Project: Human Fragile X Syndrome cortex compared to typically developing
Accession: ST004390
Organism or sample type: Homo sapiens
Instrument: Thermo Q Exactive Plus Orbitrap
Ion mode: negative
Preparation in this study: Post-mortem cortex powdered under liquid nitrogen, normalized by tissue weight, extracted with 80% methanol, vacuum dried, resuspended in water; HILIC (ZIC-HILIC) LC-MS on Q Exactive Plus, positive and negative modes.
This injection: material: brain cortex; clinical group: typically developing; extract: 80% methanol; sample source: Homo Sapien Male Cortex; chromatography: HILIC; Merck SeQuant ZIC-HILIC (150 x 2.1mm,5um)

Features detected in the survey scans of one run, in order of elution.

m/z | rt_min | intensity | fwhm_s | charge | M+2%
133.040 | 2.96 | 5.1e4 | 23 | - | -
119.060 | 2.96 | 4.5e4 | 19 | - | -
183.067 | 2.96 | 4.5e4 | 16 | - | -
161.082 | 2.96 | 4.5e4 | 19 | - | -
166.061 | 2.96 | 4.3e4 | 17 | - | -
116.024 | 2.96 | 4.2e4 | 16 | - | -
156.056 | 2.96 | 3.9e4 | 16 | - | -
216.089 | 2.96 | 3.9e4 | 16 | - | -
158.046 | 2.96 | 3.7e4 | 12 | - | -
128.034 | 2.99 | 2.0e5 | 33 | - | -
133.086 | 2.99 | 7.4e4 | 20 | - | -
178.050 | 2.99 | 6.4e4 | 27 | - | -
621.545 | 2.99 | 5.1e4 | 10 | 2 | -
112.039 | 2.99 | 4.2e4 | 55 | - | -
94.029 | 2.99 | 3.9e4 | 12 | - | -
158.071 | 2.99 | 3.8e4 | 20 | - | -
110.043 | 2.99 | 3.7e4 | 14 | - | -
119.024 | 2.99 | 3.6e4 | 22 | - | -
192.049 | 3.01 | 1.6e5 | 53 | - | -
142.050 | 3.01 | 1.4e5 | 55 | - | -
275.104 | 3.01 | 5.1e4 | 32 | - | -
621.294 | 3.01 | 4.3e4 | 10 | 2 | -
188.092 | 3.03 | 3.0e5 | 59 | - | -
381.150 | 3.03 | 6.8e4 | 82 | - | -
179.071 | 3.03 | 4.5e4 | 35 | - | -
138.030 | 3.03 | 4.2e4 | 7 | - | -
105.045 | 3.06 | 1.6e5 | 17 | - | -
198.954 | 3.06 | 5.5e4 | 146 | - | -
200.093 | 3.06 | 4.8e4 | 17 | - | -
189.038 | 3.06 | 4.5e4 | 35 | - | -
196.062 | 3.06 | 3.9e4 | 10 | - | -
144.044 | 3.11 | 3.0e5 | 30 | - | -
133.991 | 3.11 | 1.1e5 | 19 | - | -
227.140 | 3.11 | 5.1e4 | 80 | - | -
134.046 | 3.13 | 1.3e5 | 10 | - | -
194.905 | 3.15 | 7.4e4 | 101 | - | -
203.001 | 3.15 | 6.5e4 | 20 | - | -
611.043 | 3.15 | 5.4e4 | 16 | - | -
203.049 | 3.18 | 4.6e4 | 40 | - | -
192.017 | 3.18 | 4.5e4 | 30 | - | -
91.029 | 3.20 | 2.3e5 | 12 | - | -
87.044 | 3.20 | 1.7e5 | 10 | - | -
186.113 | 3.20 | 6.3e4 | 72 | - | -
610.792 | 3.21 | 4.4e4 | 13 | 2 | -
380.146 | 3.23 | 3.5e5 | 82 | - | -
260.023 | 3.23 | 2.2e5 | 16 | 1 | 6
201.124 | 3.23 | 7.2e4 | 48 | - | -
170.081 | 3.23 | 3.8e4 | 56 | - | -
151.050 | 3.25 | 2.1e5 | 22 | - | -
134.046 | 3.27 | 1.9e5 | 19 | - | -
204.913 | 3.27 | 3.8e4 | 64 | - | -
125.034 | 3.30 | 1.2e5 | 33 | - | -
129.055 | 3.30 | 1.0e5 | 33 | - | -
118.058 | 3.30 | 6.2e4 | 27 | - | -
158.081 | 3.30 | 5.3e4 | 61 | - | -
82.028 | 3.32 | 2.7e5 | 13 | - | -
121.051 | 3.32 | 2.4e5 | 7 | - | -
130.040 | 3.32 | 2.3e5 | 12 | - | -
172.957 | 3.32 | 1.0e5 | 95 | - | -
113.034 | 3.32 | 6.7e4 | 35 | - | -
100.039 | 3.32 | 5.0e4 | 36 | - | -
93.016 | 3.32 | 3.9e4 | 183 | - | -
98.035 | 3.32 | 3.9e4 | 6 | - | -
611.167 | 3.37 | 7.6e4 | 16 | - | -
221.093 | 3.37 | 3.9e4 | 31 | - | -
146.027 | 3.40 | 1.8e5 | 33 | - | -
175.115 | 3.40 | 4.9e4 | 113 | - | -
91.029 | 3.42 | 3.4e5 | 6 | - | -
179.038 | 3.42 | 4.4e4 | 33 | - | -
124.990 | 3.42 | 3.7e4 | 15 | - | -
171.067 | 3.44 | 3.2e5 | 7 | - | -
120.056 | 3.44 | 2.9e5 | 9 | - | -
131.035 | 3.44 | 2.9e5 | 7 | - | -
148.051 | 3.44 | 2.8e5 | 6 | - | -
90.008 | 3.44 | 2.7e5 | 82 | - | -
157.051 | 3.44 | 2.4e5 | 7 | - | -
133.051 | 3.44 | 2.2e5 | 6 | - | -
147.067 | 3.44 | 1.7e5 | 6 | - | -
162.066 | 3.44 | 1.5e5 | 6 | - | -
175.062 | 3.44 | 1.5e5 | 7 | - | -
107.024 | 3.44 | 1.3e5 | 9 | - | -
146.071 | 3.44 | 1.2e5 | 9 | - | -
172.062 | 3.44 | 1.2e5 | 6 | - | -
134.071 | 3.44 | 8.5e4 | 7 | - | -
187.062 | 3.44 | 8.5e4 | 9 | - | -
213.089 | 3.44 | 8.1e4 | 7 | - | -
160.051 | 3.44 | 8.0e4 | 6 | - | -
231.135 | 3.44 | 7.8e4 | 60 | - | -
210.078 | 3.44 | 7.4e4 | 6 | - | -
96.055 | 3.44 | 7.3e4 | 7 | - | -
216.089 | 3.44 | 7.1e4 | 6 | - | -
116.024 | 3.44 | 6.9e4 | 6 | - | -
158.071 | 3.44 | 6.8e4 | 6 | - | -
161.082 | 3.44 | 6.4e4 | 7 | - | -
203.093 | 3.44 | 6.0e4 | 6 | - | -
212.094 | 3.44 | 5.9e4 | 7 | - | -
190.073 | 3.44 | 5.4e4 | 7 | - | -
164.046 | 3.44 | 5.2e4 | 7 | - | -
97.039 | 3.44 | 5.1e4 | 6 | - | -
228.089 | 3.44 | 5.0e4 | 7 | - | -
188.057 | 3.44 | 4.9e4 | 6 | - | -
196.062 | 3.44 | 4.8e4 | 7 | - | -
162.078 | 3.44 | 4.8e4 | 7 | - | -
135.030 | 3.44 | 4.7e4 | 6 | - | -
214.073 | 3.44 | 4.4e4 | 7 | - | -
123.019 | 3.44 | 4.3e4 | 22 | - | -
89.013 | 3.44 | 4.3e4 | 7 | - | -
139.050 | 3.44 | 4.2e4 | 13 | - | -
227.104 | 3.44 | 4.1e4 | 10 | - | -
150.030 | 3.44 | 4.0e4 | 7 | - | -
120.019 | 3.44 | 3.7e4 | 9 | - | -
200.057 | 3.44 | 3.6e4 | 7 | - | -
143.107 | 3.47 | 2.2e5 | 9 | - | -
128.034 | 3.47 | 2.1e5 | 23 | - | -
129.055 | 3.47 | 1.2e5 | 29 | - | -
258.921 | 3.52 | 4.9e4 | 47 | - | -
132.056 | 3.54 | 2.6e5 | 4 | - | -
87.044 | 3.56 | 3.0e5 | 9 | - | -
121.028 | 3.56 | 2.6e5 | 7 | 1 | -
114.055 | 3.56 | 2.3e5 | 25 | - | -
709.019 | 3.56 | 6.4e4 | 13 | - | -
114.055 | 3.64 | 2.6e5 | 6 | - | -
515.146 | 3.64 | 4.3e4 | 16 | - | -
76.969 | 3.66 | 3.9e5 | 29 | - | -
200.057 | 3.66 | 4.0e4 | 6 | - | -
213.011 | 3.71 | 5.3e4 | 23 | - | -
114.055 | 3.73 | 3.0e5 | 7 | - | -
180.033 | 3.73 | 4.5e4 | 26 | - | -
255.089 | 3.76 | 1.8e5 | 32 | - | -
168.066 | 3.76 | 1.2e5 | 22 | - | -
105.045 | 3.78 | 2.8e5 | 13 | - | -
148.051 | 3.78 | 2.8e5 | 33 | - | -
157.051 | 3.78 | 2.6e5 | 45 | - | -
121.051 | 3.78 | 2.5e5 | 45 | - | -
118.040 | 3.78 | 2.5e5 | 38 | - | -
134.035 | 3.78 | 2.5e5 | 36 | - | -
82.028 | 3.78 | 2.4e5 | 19 | - | -
136.051 | 3.78 | 2.2e5 | 35 | - | -
123.055 | 3.78 | 2.2e5 | 49 | - | -
92.024 | 3.78 | 2.1e5 | 48 | - | -
147.067 | 3.78 | 1.9e5 | 16 | - | -
122.035 | 3.78 | 1.7e5 | 16 | - | -
124.050 | 3.78 | 1.4e5 | 52 | - | -
189.077 | 3.78 | 1.3e5 | 38 | - | -
146.071 | 3.78 | 1.3e5 | 35 | - | -
144.056 | 3.78 | 1.3e5 | 42 | - | -
138.066 | 3.78 | 1.2e5 | 9 | - | -
177.077 | 3.78 | 1.2e5 | 15 | - | -
137.035 | 3.78 | 1.1e5 | 26 | - | -
146.035 | 3.78 | 1.0e5 | 12 | - | -
173.046 | 3.78 | 9.0e4 | 16 | - | -
133.040 | 3.78 | 9.0e4 | 16 | - | -
108.055 | 3.78 | 8.8e4 | 13 | - | -
160.051 | 3.78 | 8.5e4 | 15 | - | -
86.023 | 3.78 | 8.3e4 | 59 | - | -
213.089 | 3.78 | 8.2e4 | 46 | - | -
95.024 | 3.78 | 7.9e4 | 45 | - | -
210.078 | 3.78 | 7.5e4 | 23 | - | -
152.045 | 3.78 | 7.1e4 | 19 | - | -
119.060 | 3.78 | 6.9e4 | 16 | - | -
202.073 | 3.78 | 6.7e4 | 51 | - | -
203.093 | 3.78 | 6.5e4 | 16 | - | -
164.046 | 3.78 | 6.4e4 | 16 | - | -
154.946 | 3.78 | 6.2e4 | 74 | - | -
165.077 | 3.78 | 5.9e4 | 17 | - | -
134.994 | 3.78 | 5.9e4 | 22 | - | -
174.077 | 3.78 | 5.8e4 | 42 | - | -
191.093 | 3.78 | 5.6e4 | 23 | - | -
158.071 | 3.78 | 5.5e4 | 16 | - | -
120.019 | 3.78 | 5.3e4 | 23 | - | -
164.082 | 3.78 | 5.2e4 | 48 | - | -
150.030 | 3.78 | 5.1e4 | 30 | - | -
142.040 | 3.78 | 4.7e4 | 17 | - | -
146.054 | 3.78 | 4.5e4 | 7 | - | -
211.073 | 3.78 | 4.4e4 | 12 | - | -
94.003 | 3.78 | 4.1e4 | 7 | - | -
131.035 | 3.81 | 3.0e5 | 16 | - | -
159.067 | 3.81 | 2.0e5 | 28 | - | -
150.066 | 3.81 | 1.9e5 | 9 | - | -
133.051 | 3.81 | 1.9e5 | 43 | - | -
186.078 | 3.81 | 1.8e5 | 45 | - | -
163.062 | 3.81 | 1.7e5 | 45 | - | -
82.040 | 3.81 | 1.5e5 | 38 | - | -
81.044 | 3.81 | 1.5e5 | 45 | - | -
149.046 | 3.81 | 1.4e5 | 30 | - | -
172.062 | 3.81 | 1.2e5 | 16 | - | -
110.035 | 3.81 | 1.2e5 | 20 | - | -
198.078 | 3.81 | 1.1e5 | 38 | - | -
93.008 | 3.81 | 9.0e4 | 16 | - | -
114.018 | 3.81 | 8.6e4 | 25 | - | -
134.071 | 3.81 | 7.4e4 | 33 | - | -
183.067 | 3.81 | 7.4e4 | 16 | - | -
99.019 | 3.81 | 6.8e4 | 22 | - | -
119.024 | 3.81 | 6.8e4 | 17 | - | -
116.024 | 3.81 | 6.7e4 | 28 | - | -
213.078 | 3.81 | 6.5e4 | 194 | - | -
200.094 | 3.81 | 6.4e4 | 38 | - | -
184.062 | 3.81 | 6.2e4 | 29 | - | -
212.094 | 3.81 | 5.7e4 | 17 | - | -
166.061 | 3.81 | 5.1e4 | 17 | - | -
135.067 | 3.81 | 5.0e4 | 25 | - | -
214.073 | 3.81 | 4.8e4 | 10 | - | -
162.077 | 3.81 | 4.3e4 | 25 | - | -
159.030 | 3.81 | 4.3e4 | 9 | - | -
110.023 | 3.81 | 4.3e4 | 65 | - | -
204.088 | 3.81 | 4.2e4 | 36 | - | -
215.093 | 3.81 | 3.9e4 | 16 | - | -
239.105 | 3.81 | 3.8e4 | 28 | - | -
121.028 | 3.83 | 2.5e5 | 23 | - | -
85.028 | 3.83 | 1.0e5 | 57 | - | -
203.056 | 3.83 | 3.7e4 | 29 | - | -
80.964 | 3.86 | 2.8e5 | 23 | - | -
105.045 | 3.86 | 1.6e5 | 4 | - | -
135.986 | 3.86 | 9.0e4 | 20 | - | -
194.029 | 3.86 | 6.8e4 | 29 | - | -
110.999 | 3.86 | 6.5e4 | 195 | - | -
76.969 | 3.88 | 3.8e5 | 7 | - | -
201.077 | 3.88 | 6.6e4 | 71 | - | -
192.085 | 3.88 | 6.2e4 | 30 | - | -
111.014 | 3.88 | 4.7e4 | 10 | - | -
174.066 | 3.88 | 4.7e4 | 36 | - | -
199.097 | 3.88 | 4.0e4 | 22 | - | -
611.043 | 3.88 | 4.8e4 | 25 | - | -
91.029 | 3.90 | 3.2e5 | 7 | - | -
138.030 | 3.90 | 4.2e4 | 15 | - | -
114.055 | 3.93 | 3.4e5 | 9 | - | -
158.045 | 3.93 | 7.2e4 | 30 | - | -
251.104 | 3.95 | 7.7e4 | 49 | 1 | -
151.011 | 3.98 | 1.0e5 | 17 | - | -
133.001 | 3.98 | 7.7e4 | 22 | - | -
225.088 | 3.98 | 7.3e4 | 47 | - | -
210.044 | 3.98 | 4.7e4 | 25 | - | -
188.968 | 3.98 | 3.8e4 | 12 | - | -
253.091 | 3.98 | 3.6e4 | 23 | - | -
112.016 | 4.00 | 8.6e4 | 17 | - | -
172.994 | 4.00 | 5.9e4 | 16 | - | -
121.028 | 4.02 | 2.6e5 | 25 | 1 | -
128.034 | 4.05 | 2.2e5 | 64 | - | -
364.134 | 4.05 | 9.7e4 | 48 | 1 | -
411.144 | 4.05 | 7.7e4 | 15 | 1 | -
155.070 | 4.05 | 5.3e4 | 16 | - | -
252.088 | 4.07 | 2.4e5 | 27 | - | -
212.002 | 4.07 | 1.5e5 | 14 | - | -
136.990 | 4.07 | 1.3e5 | 17 | - | -
267.146 | 4.07 | 8.4e4 | 30 | - | -
111.023 | 4.07 | 7.8e4 | 6 | - | -
161.082 | 4.07 | 5.4e4 | 26 | - | -
204.066 | 4.07 | 4.4e4 | 16 | - | -
120.056 | 4.10 | 3.1e5 | 13 | - | -
91.029 | 4.10 | 2.9e5 | 9 | - | -
187.108 | 4.10 | 1.9e5 | 42 | - | -
150.066 | 4.10 | 1.7e5 | 27 | - | -
162.022 | 4.10 | 1.1e5 | 26 | - | -
135.055 | 4.10 | 7.5e4 | 20 | - | -
156.056 | 4.10 | 6.4e4 | 9 | - | -
174.078 | 4.10 | 5.1e4 | 10 | - | -
708.684 | 4.10 | 4.6e4 | 19 | - | -
138.030 | 4.10 | 4.6e4 | 7 | - | -
191.057 | 4.10 | 4.3e4 | 13 | - | -
169.051 | 4.10 | 3.9e4 | 9 | - | -
250.066 | 4.17 | 1.6e5 | 17 | - | -
115.039 | 4.17 | 1.2e5 | 65 | - | -
258.146 | 4.17 | 8.3e4 | 32 | - | -
165.066 | 4.17 | 6.5e4 | 30 | - | -
206.049 | 4.17 | 3.9e4 | 20 | - | -
271.045 | 4.17 | 5.7e4 | 19 | 1 | -
76.969 | 4.22 | 3.8e5 | 12 | - | -
207.077 | 4.22 | 1.1e5 | 26 | - | -
277.081 | 4.22 | 4.7e4 | 22 | - | -
237.088 | 4.22 | 7.0e4 | 17 | - | -
135.030 | 4.24 | 3.2e5 | 16 | - | -
255.099 | 4.24 | 2.6e5 | 24 | - | -
218.094 | 4.24 | 7.6e4 | 9 | - | -
218.121 | 4.24 | 4.1e4 | 37 | - | -
205.072 | 4.24 | 3.8e4 | 9 | - | -
151.050 | 4.27 | 1.4e5 | 26 | - | -
215.073 | 4.27 | 9.2e4 | 14 | - | -
161.045 | 4.27 | 8.5e4 | 40 | - | -
330.137 | 4.27 | 8.3e4 | 25 | - | -
111.055 | 4.27 | 6.2e4 | 29 | - | -
174.022 | 4.27 | 5.2e4 | 23 | - | -
96.044 | 4.27 | 4.9e4 | 32 | - | -
94.029 | 4.27 | 4.6e4 | 71 | - | -
127.050 | 4.27 | 4.5e4 | 25 | - | -
91.029 | 4.29 | 2.5e5 | 6 | - | -
139.050 | 4.29 | 4.9e4 | 42 | - | -
96.008 | 4.29 | 4.7e4 | 69 | - | -
183.077 | 4.29 | 4.6e4 | 26 | - | -
76.969 | 4.31 | 3.8e5 | 7 | - | -
132.011 | 4.31 | 3.2e5 | 12 | - | -
120.056 | 4.31 | 2.7e5 | 10 | - | -
115.075 | 4.31 | 2.4e5 | 85 | 1 | -
121.040 | 4.31 | 2.4e5 | 26 | - | -
176.082 | 4.31 | 3.9e4 | 9 | - | -
238.108 | 4.34 | 6.5e4 | 68 | - | -
135.044 | 4.34 | 3.7e4 | 33 | - | -
176.038 | 4.36 | 1.1e5 | 40 | - | -
200.002 | 4.36 | 6.9e4 | 17 | - | -
227.049 | 4.39 | 6.3e4 | 22 | - | -
441.198 | 4.39 | 5.2e4 | 16 | - | -
110.974 | 4.41 | 2.0e5 | 6 | - | -
155.045 | 4.41 | 7.1e4 | 30 | - | -
124.039 | 4.41 | 4.4e4 | 57 | - | -
213.124 | 4.41 | 4.0e4 | 33 | - | -
182.027 | 4.43 | 2.0e5 | 22 | 1 | -
189.033 | 4.43 | 1.4e5 | 30 | - | -
218.094 | 4.43 | 8.6e4 | 7 | - | -
227.129 | 4.43 | 6.9e4 | 24 | - | -
221.093 | 4.43 | 6.4e4 | 17 | - | -
168.049 | 4.43 | 5.6e4 | 121 | - | -
218.088 | 4.43 | 4.6e4 | 14 | - | -
399.058 | 4.43 | 3.7e4 | 44 | - | -
459.196 | 4.46 | 8.9e4 | 32 | - | -
417.172 | 4.46 | 5.4e4 | 47 | - | -
392.069 | 4.46 | 4.8e4 | 36 | - | -
162.957 | 4.46 | 4.0e4 | 52 | - | -
488.189 | 4.46 | 9.0e4 | 20 | - | -
130.050 | 4.48 | 3.8e5 | 12 | - | -
137.035 | 4.48 | 2.5e5 | 30 | - | -
270.044 | 4.48 | 2.3e5 | 19 | - | -
133.051 | 4.48 | 1.6e5 | 17 | - | -
400.054 | 4.48 | 1.3e5 | 45 | 1 | -
262.067 | 4.48 | 6.9e4 | 32 | - | -
133.040 | 4.48 | 6.8e4 | 16 | - | -
146.035 | 4.48 | 6.8e4 | 14 | - | -
89.013 | 4.48 | 4.4e4 | 16 | - | -
195.033 | 4.51 | 1.7e5 | 23 | - | -
321.081 | 4.51 | 8.5e4 | 49 | - | -
137.060 | 4.51 | 3.9e4 | 48 | - | -
76.969 | 4.53 | 3.9e5 | 4 | - | -
322.077 | 4.53 | 3.5e5 | 48 | - | -
113.054 | 4.53 | 2.3e5 | 10 | - | -
549.174 | 4.53 | 5.8e4 | 37 | 1 | -
256.059 | 4.53 | 3.8e4 | 33 | - | -
240.085 | 4.55 | 2.6e5 | 37 | - | -
115.075 | 4.55 | 2.4e5 | 9 | - | -
218.113 | 4.55 | 1.4e5 | 13 | - | -
144.102 | 4.55 | 9.6e4 | 22 | - | -
219.101 | 4.55 | 8.5e4 | 32 | - | -
116.024 | 4.55 | 6.4e4 | 14 | - | -
184.062 | 4.55 | 5.3e4 | 16 | - | -
226.089 | 4.56 | 6.9e4 | 32 | - | -
445.200 | 4.58 | 3.1e5 | 23 | 1 | 4
97.039 | 4.58 | 4.8e4 | 13 | - | -
76.969 | 4.60 | 3.8e5 | 7 | - | -
73.028 | 4.60 | 1.2e5 | 43 | - | -
323.080 | 4.60 | 3.9e4 | 48 | - | -
444.204 | 4.61 | 7.9e4 | 27 | - | -
91.029 | 4.62 | 2.9e5 | 10 | - | -
148.051 | 4.62 | 2.2e5 | 9 | - | -
134.035 | 4.62 | 2.2e5 | 17 | - | -
105.045 | 4.62 | 2.1e5 | 14 | - | -
122.035 | 4.62 | 1.2e5 | 12 | - | -
183.067 | 4.62 | 6.6e4 | 16 | - | -
456.236 | 4.62 | 5.2e4 | 44 | - | -
164.046 | 4.62 | 4.1e4 | 9 | - | -
230.104 | 4.62 | 4.1e4 | 7 | - | -
155.001 | 4.62 | 3.7e4 | 16 | - | -
158.071 | 4.62 | 3.6e4 | 16 | - | -
244.100 | 4.65 | 9.4e4 | 27 | - | -
113.047 | 4.65 | 7.2e4 | 20 | - | -
112.046 | 4.65 | 4.2e4 | 10 | - | -
162.078 | 4.65 | 3.8e4 | 14 | - | -
281.099 | 4.67 | 2.6e5 | 3 | - | -
121.039 | 4.67 | 1.9e5 | 4 | - | -
251.079 | 4.67 | 4.9e4 | 22 | - | -
96.008 | 4.70 | 4.5e4 | 16 | - | -
470.159 | 4.72 | 1.5e5 | 15 | 1 | 3
142.050 | 4.72 | 1.2e5 | 29 | - | -
484.155 | 4.72 | 4.7e4 | 16 | - | -
469.162 | 4.72 | 4.1e4 | 13 | - | -
100.984 | 4.72 | 3.7e4 | 40 | - | -
146.045 | 4.74 | 2.6e5 | 14 | - | -
148.006 | 4.74 | 1.1e5 | 22 | - | -
116.070 | 4.74 | 7.3e4 | 86 | - | -
203.001 | 4.74 | 6.3e4 | 19 | - | -
113.023 | 4.74 | 4.5e4 | 27 | - | -
231.098 | 4.75 | 5.6e4 | 28 | - | -
91.029 | 4.77 | 2.1e5 | 7 | - | -
133.051 | 4.77 | 1.2e5 | 9 | - | -
164.063 | 4.77 | 7.6e4 | 13 | - | -
112.039 | 4.77 | 7.2e4 | 33 | - | -
156.056 | 4.77 | 6.2e4 | 4 | - | -
146.035 | 4.77 | 6.0e4 | 7 | - | -
116.024 | 4.77 | 5.6e4 | 4 | - | -
212.094 | 4.77 | 5.3e4 | 20 | - | -
108.055 | 4.77 | 4.8e4 | 7 | - | -
228.089 | 4.77 | 4.7e4 | 5 | - | -
174.066 | 4.77 | 4.6e4 | 11 | - | -
204.088 | 4.77 | 4.4e4 | 16 | - | -
164.081 | 4.77 | 4.2e4 | 9 | - | -
203.093 | 4.77 | 3.7e4 | 7 | - | -
281.018 | 4.77 | 3.6e4 | 17 | - | -
196.134 | 4.79 | 3.6e5 | 33 | 1 | -
164.078 | 4.79 | 1.1e5 | 19 | - | -
191.075 | 4.79 | 8.7e4 | 23 | - | -
164.076 | 4.79 | 8.4e4 | 17 | - | -
397.172 | 4.80 | 1.5e5 | 16 | 1 | -
265.044 | 4.82 | 2.2e5 | 17 | - | -
509.114 | 4.82 | 4.7e4 | 16 | 1 | -
